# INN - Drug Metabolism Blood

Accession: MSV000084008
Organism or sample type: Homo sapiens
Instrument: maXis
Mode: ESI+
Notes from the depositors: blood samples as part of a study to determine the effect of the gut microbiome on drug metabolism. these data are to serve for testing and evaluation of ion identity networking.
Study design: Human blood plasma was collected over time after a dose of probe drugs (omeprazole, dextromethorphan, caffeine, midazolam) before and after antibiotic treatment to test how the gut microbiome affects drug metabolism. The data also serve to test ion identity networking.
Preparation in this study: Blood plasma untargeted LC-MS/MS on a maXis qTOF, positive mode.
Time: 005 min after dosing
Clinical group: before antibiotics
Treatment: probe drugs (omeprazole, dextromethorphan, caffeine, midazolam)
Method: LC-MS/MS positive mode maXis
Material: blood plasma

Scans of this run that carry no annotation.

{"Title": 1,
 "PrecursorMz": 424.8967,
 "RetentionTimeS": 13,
 "peaks": [[381.023, 39], [367.911, 11], [329.954, 11], [316.868, 10], [302.935, 18], [294.994, 13], [291.936, 9], [288.923, 100], [282.865, 10], [278.896, 10], [269.048, 10], [256.935, 15], [244.874, 13], [232.894, 34], [226.951, 18], [220.936, 41], [218.925, 55], [216.926, 34], [214.929, 11], [200.040, 11], [191.037, 10], [166.965, 10], [165.010, 11], [158.973, 22], [122.922, 11], [98.917, 18], [90.975, 56], [82.945, 31]]}

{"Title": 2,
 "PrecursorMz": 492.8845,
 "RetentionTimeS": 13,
 "peaks": [[460.965, 11], [454.952, 14], [424.755, 17], [418.988, 11], [403.006, 14], [397.000, 14], [390.985, 13], [378.992, 15], [354.736, 12], [319.352, 11], [292.916, 11], [290.927, 12], [290.862, 17], [288.924, 46], [242.924, 24], [232.898, 100], [226.952, 49], [226.866, 12], [222.869, 15], [220.934, 22], [218.922, 29], [203.053, 16], [158.966, 23], [114.891, 19], [112.896, 21], [106.952, 20], [96.922, 26], [90.976, 17]]}

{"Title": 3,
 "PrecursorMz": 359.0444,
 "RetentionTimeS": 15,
 "peaks": [[359.044, 100], [323.017, 3], [316.049, 1], [315.056, 8], [301.040, 10], [271.070, 3], [269.051, 10], [265.925, 2], [260.940, 1], [259.919, 2], [256.049, 1], [255.035, 9], [245.913, 2], [242.984, 2], [239.100, 1], [226.006, 2], [220.936, 1], [214.006, 2], [204.027, 5], [199.992, 5], [194.092, 2], [190.063, 2], [189.061, 2], [187.083, 1], [180.906, 4], [177.063, 2], [138.057, 1], [134.022, 1]]}

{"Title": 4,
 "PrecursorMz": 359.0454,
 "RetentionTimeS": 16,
 "peaks": [[359.045, 100], [315.061, 6], [313.036, 2], [302.028, 2], [301.038, 14], [288.895, 2], [287.065, 3], [283.036, 3], [282.928, 2], [270.057, 4], [269.052, 21], [259.079, 3], [255.033, 5], [247.094, 1], [243.034, 2], [242.995, 2], [239.036, 2], [226.009, 6], [224.877, 1], [204.027, 6], [199.994, 11], [189.064, 2], [178.013, 2], [177.058, 2], [160.033, 3], [146.017, 3], [133.007, 2], [132.004, 2]]}

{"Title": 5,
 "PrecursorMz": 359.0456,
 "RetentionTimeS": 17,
 "peaks": [[359.045, 100], [341.042, 1], [338.058, 1], [315.061, 2], [302.861, 1], [301.041, 6], [299.019, 1], [297.047, 2], [295.055, 1], [287.061, 1], [286.024, 1], [271.061, 1], [270.061, 2], [269.052, 10], [257.054, 2], [255.038, 2], [243.038, 3], [242.933, 1], [241.023, 1], [237.030, 1], [231.926, 1], [228.023, 1], [220.970, 1], [199.994, 4], [190.985, 1], [178.008, 2], [154.971, 1], [138.051, 1]]}

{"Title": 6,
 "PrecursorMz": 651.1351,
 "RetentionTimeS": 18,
 "peaks": [[651.135, 31], [360.046, 6], [359.046, 60], [356.042, 2], [316.085, 18], [315.083, 100], [269.051, 2]]}

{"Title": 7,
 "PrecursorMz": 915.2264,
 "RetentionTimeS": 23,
 "peaks": [[645.122, 3], [629.150, 5], [625.142, 7], [624.139, 23], [623.135, 92], [349.057, 3], [338.070, 2], [337.065, 7], [333.051, 4], [332.057, 10], [331.051, 100], [315.080, 4], [293.096, 4], [287.059, 7], [269.045, 2]]}

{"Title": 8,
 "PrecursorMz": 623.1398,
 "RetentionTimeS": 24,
 "peaks": [[623.139, 47], [558.022, 12], [540.997, 4], [540.004, 25], [496.011, 5], [477.988, 15], [475.991, 12], [457.978, 4], [455.984, 6], [415.977, 5], [393.970, 5], [349.056, 18], [336.954, 5], [333.057, 5], [332.045, 11], [331.957, 8], [331.049, 100], [311.947, 5], [305.063, 7], [289.946, 4], [288.059, 5], [287.948, 4], [287.058, 29], [269.049, 5], [267.945, 6], [247.934, 4], [243.066, 4], [227.928, 5]]}

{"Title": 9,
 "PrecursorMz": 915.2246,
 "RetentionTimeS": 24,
 "peaks": [[629.153, 8], [627.120, 3], [625.145, 4], [624.144, 25], [623.137, 100], [622.996, 2], [350.062, 2], [349.062, 7], [337.062, 11], [333.051, 8], [332.056, 4], [331.050, 99], [315.078, 8], [293.094, 3], [287.056, 15], [269.053, 2], [207.049, 3]]}

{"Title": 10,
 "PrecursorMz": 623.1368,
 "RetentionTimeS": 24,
 "peaks": [[623.135, 35], [558.012, 7], [541.012, 4], [540.004, 20], [477.990, 10], [475.990, 5], [455.986, 8], [415.981, 5], [413.979, 6], [393.974, 7], [371.955, 3], [349.055, 13], [333.058, 5], [332.051, 9], [331.952, 5], [331.047, 100], [329.959, 5], [309.952, 7], [305.071, 3], [291.940, 3], [290.930, 4], [288.062, 4], [287.945, 4], [287.057, 18], [269.044, 4], [254.924, 5], [225.059, 4], [181.066, 3]]}

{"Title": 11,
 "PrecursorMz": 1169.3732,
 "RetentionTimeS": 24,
 "peaks": [[877.290, 5], [586.188, 4], [585.189, 20], [295.107, 2], [294.101, 10], [293.100, 100]]}

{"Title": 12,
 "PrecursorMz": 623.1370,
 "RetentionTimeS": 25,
 "peaks": [[623.133, 42], [602.023, 4], [559.029, 3], [558.021, 6], [540.009, 20], [477.996, 7], [475.998, 6], [455.983, 3], [415.977, 4], [393.967, 7], [351.965, 6], [350.077, 3], [349.058, 11], [333.046, 4], [332.052, 5], [331.962, 5], [331.047, 100], [309.953, 3], [305.068, 6], [292.923, 3], [287.057, 9], [274.934, 4], [254.930, 3], [243.065, 5], [225.057, 6], [212.919, 4], [206.971, 4], [125.992, 3]]}

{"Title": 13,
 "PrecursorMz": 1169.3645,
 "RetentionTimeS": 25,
 "peaks": [[877.274, 4], [586.191, 7], [585.190, 16], [295.105, 2], [294.102, 10], [293.100, 100], [160.062, 4]]}

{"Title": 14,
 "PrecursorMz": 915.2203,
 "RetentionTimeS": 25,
 "peaks": [[629.146, 2], [627.133, 2], [625.140, 3], [624.141, 26], [623.134, 100], [349.057, 6], [337.061, 10], [333.051, 7], [332.045, 6], [331.050, 62], [315.080, 4], [287.058, 6]]}

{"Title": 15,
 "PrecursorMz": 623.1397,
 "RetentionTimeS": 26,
 "peaks": [[623.137, 87], [558.014, 8], [540.005, 33], [477.992, 13], [475.990, 5], [455.989, 5], [413.978, 4], [393.969, 6], [351.057, 4], [349.058, 11], [332.046, 14], [331.953, 5], [331.047, 100], [305.067, 9], [288.061, 3], [287.058, 19], [269.047, 5], [249.997, 3], [243.072, 4], [207.049, 4]]}

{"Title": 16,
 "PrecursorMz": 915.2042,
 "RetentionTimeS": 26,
 "peaks": [[629.177, 2], [627.131, 3], [625.144, 6], [624.140, 22], [623.135, 100], [623.002, 2], [349.060, 7], [337.063, 10], [333.057, 5], [332.051, 7], [331.049, 69], [315.077, 6], [305.065, 4], [293.101, 6], [288.060, 2], [287.058, 7], [225.053, 3], [207.049, 3]]}

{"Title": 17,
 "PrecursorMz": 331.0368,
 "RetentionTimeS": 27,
 "peaks": [[306.066, 11], [305.071, 86], [304.059, 9], [290.033, 10], [289.029, 9], [288.069, 14], [287.058, 100], [287.027, 12], [274.033, 14], [270.038, 10], [269.048, 22], [264.063, 12], [247.065, 13], [246.047, 9], [245.154, 15], [243.071, 37], [232.088, 11], [225.056, 54], [209.029, 9], [207.044, 47], [199.073, 10], [199.050, 16], [182.036, 8], [181.068, 27], [181.032, 16], [179.052, 17], [138.030, 12], [126.023, 11]]}

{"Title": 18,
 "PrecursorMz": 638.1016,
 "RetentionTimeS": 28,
 "peaks": [[351.012, 4], [350.013, 5], [349.013, 10], [346.020, 5], [315.081, 3], [295.110, 4], [294.104, 15], [293.101, 100], [217.022, 5], [186.970, 4], [162.069, 4], [161.059, 5], [160.062, 38], [132.068, 5], [114.055, 5]]}

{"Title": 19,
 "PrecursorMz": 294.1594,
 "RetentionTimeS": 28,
 "peaks": [[247.096, 4], [161.066, 7], [160.062, 100], [133.071, 2], [132.067, 34], [114.056, 2]]}

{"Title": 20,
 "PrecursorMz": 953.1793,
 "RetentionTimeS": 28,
 "peaks": [[667.080, 8], [665.071, 11], [663.085, 11], [662.080, 7], [661.153, 4], [661.085, 100], [660.977, 6], [660.082, 40], [635.003, 4], [624.154, 4], [623.142, 13], [617.090, 5], [607.178, 7], [603.066, 5], [585.197, 5], [542.078, 4], [527.744, 4], [527.099, 5], [469.058, 6], [375.008, 4], [372.995, 9], [331.052, 5], [316.085, 42], [315.083, 75], [294.106, 13], [293.104, 39], [160.061, 6], [102.057, 7]]}

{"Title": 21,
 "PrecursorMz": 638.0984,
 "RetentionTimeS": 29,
 "peaks": [[349.021, 7], [296.102, 3], [294.109, 10], [293.098, 100], [292.965, 5], [291.013, 5], [247.094, 8], [160.062, 28], [132.068, 6]]}

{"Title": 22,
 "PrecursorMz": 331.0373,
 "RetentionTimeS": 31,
 "peaks": [[306.074, 14], [305.075, 32], [288.061, 61], [287.059, 41], [271.025, 31], [268.981, 18], [261.076, 71], [245.057, 23], [244.075, 20], [243.072, 100], [235.104, 22], [225.053, 60], [213.058, 29], [210.969, 23], [207.045, 39], [206.031, 12], [199.079, 18], [199.033, 23], [195.015, 37], [183.041, 36], [173.035, 22], [170.051, 18], [170.017, 15], [162.011, 30], [152.035, 25], [134.034, 14], [126.025, 17], [118.019, 25]]}

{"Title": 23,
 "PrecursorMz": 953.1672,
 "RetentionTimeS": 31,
 "peaks": [[741.974, 4], [723.011, 4], [664.100, 4], [663.097, 6], [663.050, 4], [662.091, 15], [661.087, 56], [660.085, 21], [647.087, 5], [629.119, 7], [577.554, 4], [528.035, 3], [433.047, 4], [368.960, 4], [353.033, 3], [330.193, 5], [317.093, 4], [316.082, 12], [315.081, 100], [315.038, 6], [315.000, 4], [310.911, 3], [295.108, 4], [294.113, 6], [293.097, 31], [247.107, 5], [160.062, 5], [151.197, 3]]}

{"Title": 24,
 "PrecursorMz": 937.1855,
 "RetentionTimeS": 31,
 "peaks": [[699.082, 5], [695.094, 10], [689.073, 11], [683.059, 7], [677.055, 8], [676.060, 11], [669.067, 6], [651.150, 21], [651.106, 8], [649.101, 13], [647.101, 23], [646.126, 35], [645.111, 100], [641.129, 12], [631.069, 6], [630.152, 7], [373.036, 10], [371.041, 8], [365.442, 6], [359.045, 12], [354.029, 15], [353.028, 67], [349.012, 11], [315.085, 76], [294.110, 11], [293.092, 17]]}

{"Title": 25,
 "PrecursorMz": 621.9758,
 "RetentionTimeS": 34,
 "peaks": [[542.022, 4], [541.002, 5], [540.007, 17], [477.988, 10], [455.981, 4], [415.969, 4], [413.969, 6], [411.983, 4], [394.987, 4], [393.971, 6], [391.972, 5], [351.965, 4], [349.961, 6], [349.055, 15], [333.955, 8], [333.049, 8], [332.054, 11], [331.957, 8], [331.049, 100], [309.961, 9], [291.948, 5], [287.056, 22], [229.925, 4], [207.049, 4]]}

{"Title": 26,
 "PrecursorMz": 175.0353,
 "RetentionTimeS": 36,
 "peaks": [[175.033, 100], [168.022, 10], [166.026, 23], [160.022, 16], [155.973, 5], [154.104, 7], [149.016, 12], [146.043, 7], [142.058, 10], [139.023, 13], [129.113, 9], [128.988, 9], [119.976, 6], [88.039, 8]]}

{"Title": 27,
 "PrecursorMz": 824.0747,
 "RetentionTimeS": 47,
 "peaks": [[821.938, 6], [782.972, 4], [770.999, 5], [749.015, 13], [747.019, 7], [730.299, 13], [725.049, 9], [685.978, 10], [648.253, 8], [646.010, 8], [645.112, 6], [645.004, 27], [644.009, 100], [626.940, 8], [555.477, 10], [555.041, 7], [440.971, 9], [374.919, 8], [315.082, 18], [235.012, 5], [203.052, 25]]}

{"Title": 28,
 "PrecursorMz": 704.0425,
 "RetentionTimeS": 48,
 "peaks": [[647.857, 5], [645.007, 20], [644.964, 5], [644.006, 100], [643.947, 7], [642.241, 5], [590.799, 6], [570.922, 7], [507.881, 9], [500.952, 8], [492.998, 6], [485.963, 6], [395.913, 5], [327.972, 9], [317.060, 10], [316.095, 8], [259.982, 7], [80.948, 8]]}

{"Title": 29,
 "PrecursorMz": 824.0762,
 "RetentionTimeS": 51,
 "peaks": [[786.921, 14], [747.017, 8], [740.866, 8], [714.598, 6], [691.904, 8], [690.430, 6], [675.995, 6], [670.867, 7], [664.996, 11], [654.833, 5], [650.104, 12], [646.025, 8], [645.023, 10], [644.893, 7], [644.005, 100], [641.942, 10], [569.821, 6], [568.098, 10], [457.472, 7], [226.949, 8], [203.054, 29], [132.991, 8]]}

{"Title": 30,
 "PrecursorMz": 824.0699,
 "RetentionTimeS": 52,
 "peaks": [[816.696, 4], [803.933, 8], [763.950, 4], [751.308, 5], [712.878, 5], [692.984, 8], [678.235, 8], [673.860, 10], [657.845, 6], [653.923, 6], [646.000, 12], [645.018, 11], [644.070, 8], [644.013, 100], [643.962, 6], [643.900, 5], [624.926, 7], [588.894, 5], [547.989, 7], [538.924, 5], [524.827, 5], [502.669, 7], [439.916, 6], [204.053, 7], [203.053, 32], [200.070, 9], [80.949, 8]]}
